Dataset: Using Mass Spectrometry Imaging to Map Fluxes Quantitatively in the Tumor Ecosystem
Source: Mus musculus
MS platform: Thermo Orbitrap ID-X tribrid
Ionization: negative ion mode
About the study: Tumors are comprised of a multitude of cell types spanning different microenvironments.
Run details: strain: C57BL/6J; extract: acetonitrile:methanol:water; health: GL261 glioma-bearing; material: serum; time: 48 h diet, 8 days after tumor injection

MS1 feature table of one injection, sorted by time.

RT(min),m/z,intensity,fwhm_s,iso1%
5.33,311.172,5.0e3,30,-
5.33,235.170,3.9e3,45,-
5.33,225.796,3.9e3,34,-
5.33,380.013,3.9e3,9,-
5.33,146.908,3.8e3,34,-
5.33,139.985,3.7e3,9,-
5.33,276.935,3.6e3,34,-
5.33,254.016,3.5e3,34,-
5.33,185.078,3.2e3,17,-
5.33,74.991,2.8e3,13,-
5.37,201.077,8.8e3,9,-
5.37,331.002,8.2e3,19,-
5.37,367.028,6.1e3,13,-
5.37,332.126,6.0e3,11,-
5.37,179.019,4.5e3,17,-
5.37,352.984,4.5e3,9,-
5.37,90.020,4.3e3,27,-
5.37,245.013,4.2e3,9,-
5.37,368.125,4.0e3,15,-
5.37,333.129,3.7e3,9,-
5.37,285.135,3.4e3,49,-
5.37,248.072,3.4e3,11,-
5.37,80.966,2.8e3,25,-
5.40,187.111,8.7e3,9,-
5.40,189.116,6.4e3,11,-
5.40,165.042,5.5e3,15,-
5.40,130.931,5.0e3,38,-
5.40,117.020,4.4e3,62,-
5.40,492.109,4.0e3,11,-
5.40,203.835,3.9e3,51,-
5.40,274.105,3.5e3,9,-
5.44,187.109,1.7e4,11,-
5.44,180.073,1.5e4,8,-
5.44,165.041,1.4e4,13,-
5.44,318.143,8.1e3,11,-
5.44,214.835,7.0e3,17,-
5.44,157.039,6.9e3,21,-
5.44,337.063,6.7e3,13,36
5.44,286.124,5.6e3,9,-
5.44,193.014,4.7e3,11,-
5.44,216.833,4.3e3,32,-
5.44,157.042,3.6e3,8,-
5.44,129.020,3.6e3,23,-
5.44,76.972,3.1e3,41,-
5.44,168.052,3.0e3,15,-
5.44,124.040,2.9e3,30,-
5.44,159.068,2.9e3,36,-
5.44,111.000,2.8e3,27,-
5.47,341.173,1.2e5,8,8
5.47,125.900,1.0e5,45,-
5.47,338.112,8.8e4,8,16
5.47,170.058,8.4e4,11,-
5.47,383.124,7.6e4,11,10
5.47,222.099,5.9e4,11,-
5.47,202.049,4.3e4,15,4
5.47,163.040,3.9e4,8,-
5.47,101.025,3.9e4,11,-
5.47,119.051,3.5e4,8,-
5.47,522.247,3.1e4,8,-
5.47,360.093,2.0e4,13,23
5.47,499.218,1.9e4,8,35
5.47,93.035,1.9e4,11,-
5.47,391.156,1.4e4,13,-
5.47,315.081,9.4e3,11,-
5.47,515.139,8.6e3,11,-
5.47,476.187,8.4e3,11,43
5.47,544.230,8.0e3,8,-
5.47,308.099,8.0e3,11,-
5.47,399.098,8.0e3,11,-
5.47,114.031,7.9e3,11,-
5.47,432.010,7.0e3,13,-
5.47,160.047,5.6e3,11,-
5.47,97.004,5.4e3,13,-
5.47,169.054,5.4e3,11,-
5.47,146.082,5.3e3,11,-
5.47,220.032,5.1e3,9,-
5.47,168.050,4.8e3,36,-
5.47,414.000,4.3e3,13,-
5.47,158.034,4.2e3,11,-
5.47,167.047,4.1e3,8,-
5.47,316.084,3.9e3,8,-
5.47,311.109,3.8e3,11,-
5.47,220.119,3.7e3,15,-
5.47,160.062,3.6e3,8,-
5.47,205.833,3.5e3,53,-
5.47,91.024,3.5e3,28,-
5.47,98.956,3.0e3,72,-
5.47,73.030,2.7e3,19,-
5.51,202.051,3.0e4,15,6
5.51,180.071,2.2e4,8,-
5.51,177.030,9.2e3,13,-
5.51,255.242,6.9e3,64,-
5.51,339.193,6.7e3,11,-
5.51,114.936,5.6e3,34,-
5.51,73.030,5.4e3,21,-
5.51,135.975,5.2e3,47,-
5.51,317.129,3.8e3,11,-
5.51,218.023,3.5e3,11,-
5.51,294.029,2.8e3,15,-
5.51,158.079,2.8e3,55,-
5.54,212.835,1.1e4,36,-
5.54,158.119,4.9e3,11,-
5.54,338.004,2.8e3,11,-
5.54,162.986,2.7e3,22,-
5.58,134.866,6.3e4,9,-
5.58,174.018,4.3e4,11,-
5.58,180.038,1.6e4,11,-
5.58,214.833,1.3e4,34,-
5.58,175.028,1.1e4,9,-
5.58,175.032,7.3e3,9,-
5.58,119.017,7.2e3,11,-
5.58,164.039,6.6e3,9,-
5.58,216.830,5.5e3,17,-
5.58,358.004,4.6e3,17,-
5.58,181.052,4.5e3,9,-
5.58,242.997,3.6e3,9,-
5.58,244.043,3.4e3,9,-
5.58,164.040,3.3e3,9,-
5.58,338.897,2.7e3,34,-
5.58,116.934,2.7e3,36,-
5.61,179.039,1.4e5,9,8
5.61,87.009,4.2e4,13,-
5.61,357.078,3.1e4,9,-
5.61,90.019,2.8e4,11,-
5.61,351.058,1.9e4,9,-
5.61,115.004,1.4e4,11,-
5.61,356.977,1.1e4,11,-
5.61,330.980,6.4e3,13,-
5.61,354.068,6.3e3,9,-
5.61,238.021,5.8e3,11,-
5.61,362.997,5.1e3,9,-
5.61,127.898,4.9e3,58,-
5.61,337.000,4.8e3,9,-
5.61,183.049,4.6e3,11,-
5.61,253.002,4.4e3,13,-
5.61,244.041,4.4e3,9,-
5.61,129.092,3.7e3,59,-
5.61,238.024,3.3e3,21,-
5.61,234.992,3.2e3,11,-
5.61,259.022,3.1e3,9,-
5.61,107.934,3.0e3,32,-
5.61,123.905,2.7e3,32,-
5.65,132.868,9.0e4,13,-
5.65,136.863,1.5e4,13,-
5.65,77.970,9.2e3,43,-
5.65,181.072,6.6e3,13,-
5.65,186.089,5.3e3,11,-
5.65,183.078,4.7e3,9,-
5.65,184.084,4.3e3,11,-
5.65,182.075,4.3e3,17,-
5.65,137.968,3.7e3,47,-
5.65,105.960,3.1e3,53,-
5.65,335.905,2.9e3,19,-
5.69,187.093,9.0e4,11,-
5.69,134.866,8.0e4,11,-
5.69,75.962,1.3e4,38,-
5.69,184.082,1.2e4,11,-
5.69,366.034,6.3e3,17,-
5.69,369.044,6.1e3,11,-
5.69,473.847,5.0e3,17,-
5.69,102.057,4.1e3,13,-
5.69,406.903,4.1e3,43,-
5.69,136.974,3.6e3,47,-
5.69,176.931,3.6e3,13,-
5.69,186.090,3.5e3,9,-
5.69,447.022,3.5e3,9,-
5.72,232.926,1.1e5,9,3
5.72,292.892,4.0e4,11,-
5.72,194.940,2.4e4,13,-
5.72,310.903,2.4e4,11,-
5.72,173.958,2.0e4,13,-
5.72,155.947,1.7e4,13,-
5.72,194.906,1.4e4,13,-
5.72,414.877,1.3e4,24,-
5.72,116.929,1.3e4,17,-
5.72,396.866,1.1e4,19,-
5.72,208.935,1.1e4,11,-
5.72,176.929,8.5e3,13,-
5.72,370.869,7.5e3,11,-
5.72,156.944,7.0e3,13,-
5.72,176.031,5.3e3,19,-
5.72,172.962,5.1e3,13,-
5.72,293.891,5.1e3,11,-
5.72,154.951,4.7e3,19,-
5.72,172.963,4.5e3,13,-
5.72,332.885,4.5e3,13,-
5.72,476.841,4.3e3,17,-
5.72,135.975,4.2e3,39,-
5.72,311.902,4.0e3,11,-
5.72,236.929,3.9e3,9,-
5.72,294.890,3.9e3,15,-
5.72,227.033,3.6e3,11,-
5.72,294.182,3.5e3,17,-
5.72,574.805,2.8e3,11,-
5.76,256.238,1.2e5,49,-
5.76,93.002,6.7e4,47,-
5.76,157.124,5.0e4,47,-
5.76,96.978,3.9e4,30,-
5.76,174.957,2.9e4,26,-
5.76,96.960,2.0e4,15,-
5.76,173.093,1.5e4,13,-
5.76,194.942,8.9e3,17,-
5.76,145.051,5.8e3,70,-
5.76,105.937,5.5e3,24,-
5.76,312.900,3.7e3,17,-
5.76,207.058,3.1e3,15,-
5.79,105.038,5.4e4,7,-
5.79,279.236,8.0e3,32,-
5.79,305.010,7.3e3,11,-
5.79,77.970,4.6e3,21,-
5.79,173.095,3.8e3,13,-
5.79,99.926,3.3e3,17,-
5.79,323.021,3.1e3,9,-
5.83,74.024,1.2e5,7,-
5.83,367.029,4.1e4,13,7
5.83,364.018,1.1e4,13,-
5.83,445.006,7.6e3,13,-
5.83,366.025,6.6e3,11,-
5.83,365.021,6.2e3,13,-
5.83,166.062,5.6e3,11,-
5.83,255.226,5.1e3,13,-
5.83,363.015,4.8e3,11,-
5.83,361.008,4.5e3,11,-
5.83,362.012,3.7e3,13,-
5.83,441.995,2.9e3,9,-
5.87,78.959,5.4e4,22,-
5.87,201.072,4.8e4,13,-
5.87,248.072,3.9e4,17,-
5.87,195.051,2.2e4,11,14
5.87,289.050,1.8e4,13,-
5.87,195.053,1.2e4,13,-
5.87,219.037,8.0e3,13,-
5.87,158.034,5.7e3,19,-
5.87,245.043,4.6e3,13,-
5.87,199.064,4.5e3,11,-
5.87,145.032,3.7e3,17,-
5.87,200.070,3.7e3,15,-
5.87,234.926,3.6e3,15,-
5.87,471.121,3.6e3,9,-
5.90,218.044,1.1e5,11,24
5.90,223.051,9.8e4,9,-
5.90,220.050,4.9e4,11,-
5.90,371.120,4.2e4,13,-
5.90,219.048,3.7e4,9,-
5.90,217.040,3.3e4,13,-
5.90,370.117,3.0e4,13,-
5.90,147.049,2.6e4,15,-
5.90,215.033,2.6e4,11,-
5.90,201.073,2.3e4,13,-
5.90,216.036,2.2e4,15,-
5.90,363.134,2.0e4,11,-
5.90,217.042,1.6e4,15,-
5.90,216.039,1.5e4,13,-
5.90,369.113,1.3e4,13,-
5.90,222.047,1.1e4,13,-
5.90,215.035,1.1e4,17,-
5.90,245.064,1.0e4,17,-
5.90,85.030,9.5e3,51,-
5.90,198.061,9.1e3,11,-
5.90,289.053,8.3e3,13,-
5.90,145.030,7.7e3,13,-
5.90,245.100,6.7e3,13,-
5.90,555.197,6.6e3,11,-
5.90,286.040,6.6e3,13,-
5.90,217.030,6.6e3,11,-
5.90,247.071,6.6e3,15,-
5.90,219.039,6.5e3,15,-
5.90,246.065,6.2e3,38,-
5.90,200.068,5.7e3,22,-
5.90,222.049,5.6e3,15,-
5.90,472.125,5.5e3,9,-
5.90,475.134,5.5e3,11,-
5.90,368.110,5.4e3,17,-
5.90,381.150,5.3e3,10,-
5.90,413.117,5.3e3,9,-
5.90,246.068,5.1e3,13,-
5.90,457.124,4.9e3,11,-
5.90,454.114,4.7e3,9,-
5.90,242.054,3.8e3,13,-
5.90,244.061,3.7e3,38,-
5.90,393.143,3.5e3,13,-
5.90,287.043,3.1e3,9,-
5.90,150.002,2.9e3,55,-
5.90,451.104,2.9e3,13,-
5.94,102.028,1.2e5,8,13
5.94,115.032,1.2e5,10,-
5.94,123.049,1.2e5,8,-
5.94,146.046,1.1e5,10,-
5.94,136.052,9.4e4,10,-
5.94,367.148,9.3e4,11,-
5.94,71.014,8.4e4,11,-
5.94,366.144,8.1e4,11,-
5.94,365.141,8.0e4,11,-
5.94,90.019,7.6e4,10,-
5.94,117.038,7.3e4,10,-
5.94,101.025,6.6e4,13,-
5.94,103.031,6.1e4,15,-
5.94,372.123,5.8e4,11,-
5.94,370.158,5.5e4,11,-
5.94,164.056,5.4e4,13,-
5.94,73.021,5.3e4,10,-
5.94,72.017,3.9e4,13,-
5.94,114.028,3.8e4,13,-
5.94,148.052,3.3e4,21,-
5.94,364.138,2.9e4,11,-
5.94,166.062,2.8e4,13,-
5.94,144.039,2.7e4,10,-
5.94,143.035,2.6e4,13,-
5.94,559.211,1.9e4,11,-
5.94,154.062,1.9e4,13,-
5.94,562.221,1.9e4,13,47
5.94,362.131,1.8e4,11,-
5.94,561.217,1.7e4,13,-
5.94,560.215,1.5e4,11,-
5.94,245.098,1.4e4,11,-
5.94,120.038,1.4e4,13,-
5.94,163.054,1.3e4,33,-
5.94,245.062,1.2e4,17,-
5.94,558.208,1.1e4,15,-
5.94,372.131,1.0e4,13,-
5.94,557.205,1.0e4,13,-
5.94,231.082,9.9e3,13,-
5.94,247.069,9.1e3,19,-
5.94,361.127,9.0e3,11,-
5.94,556.201,8.5e3,11,-
5.94,191.020,7.9e3,55,-
5.94,187.081,7.7e3,11,-
5.94,244.059,6.2e3,23,-
5.94,197.040,5.5e3,28,-
5.94,231.084,5.1e3,17,-
5.94,278.119,4.8e3,8,-
5.94,285.037,4.4e3,15,-
5.94,243.055,4.4e3,15,-
5.94,242.087,4.4e3,9,-
5.94,360.124,4.1e3,11,-
5.94,267.061,3.7e3,9,-
5.94,217.032,3.5e3,15,-
5.94,369.121,3.2e3,27,-
5.94,153.059,2.8e3,8,-
5.97,301.125,5.6e4,10,-
5.97,71.014,5.3e4,13,-
5.97,147.049,4.6e4,8,-
5.97,303.132,2.9e4,10,-
5.97,145.042,2.9e4,15,-
5.97,302.128,2.6e4,12,-
5.97,300.121,2.2e4,10,-
5.97,299.118,1.8e4,8,-
5.97,298.115,1.4e4,10,-
5.97,166.056,1.4e4,15,-
5.97,121.042,1.4e4,8,-
5.97,74.025,1.1e4,8,-
5.97,378.151,1.0e4,33,-
5.97,132.038,7.2e3,29,-
5.97,100.031,6.2e3,19,-
5.97,131.036,5.3e3,15,-
5.97,149.059,4.7e3,8,-
5.97,151.052,4.5e3,13,-
5.97,197.042,4.4e3,23,-
5.97,242.052,4.4e3,40,-
5.97,87.036,4.4e3,13,-
5.97,152.048,4.1e3,17,-
5.97,114.937,3.4e3,59,-
5.97,209.030,3.2e3,53,-
5.97,255.244,3.0e3,62,-
6.01,125.007,1.6e4,14,-
6.01,129.019,7.3e3,23,-
6.01,372.132,7.1e3,14,-
6.01,191.022,6.9e3,34,-
6.01,335.096,5.7e3,12,-
6.01,123.964,5.4e3,8,-
6.01,134.036,4.4e3,21,-
6.04,136.053,1.6e4,12,-
6.04,79.960,1.0e4,6,-
6.04,173.425,6.2e3,31,-
6.04,74.991,4.3e3,40,-
6.04,286.979,3.6e3,8,-
6.04,771.066,3.0e3,8,-
6.04,309.077,3.0e3,14,-
6.08,307.082,1.1e5,17,-
6.08,499.053,1.1e5,8,13
6.08,81.953,5.8e4,12,-
6.08,308.085,4.6e4,19,-
6.08,309.088,4.5e4,19,-
6.08,624.068,2.8e4,8,-
6.08,305.075,2.4e4,17,-
6.08,184.075,2.0e4,14,-
6.08,250.025,2.0e4,10,-
6.08,749.084,1.9e4,8,28
6.08,124.013,1.6e4,14,-
6.08,124.013,1.3e4,14,-
6.08,521.035,8.8e3,8,-
6.08,124.016,8.6e3,14,-
6.08,80.965,8.4e3,23,-
6.08,374.037,7.8e3,8,-
6.08,626.064,6.7e3,8,-
6.08,124.001,6.4e3,10,-
6.08,124.022,4.7e3,10,-
6.08,312.121,4.4e3,16,-
6.08,311.117,3.8e3,14,-
6.08,123.997,3.4e3,12,-
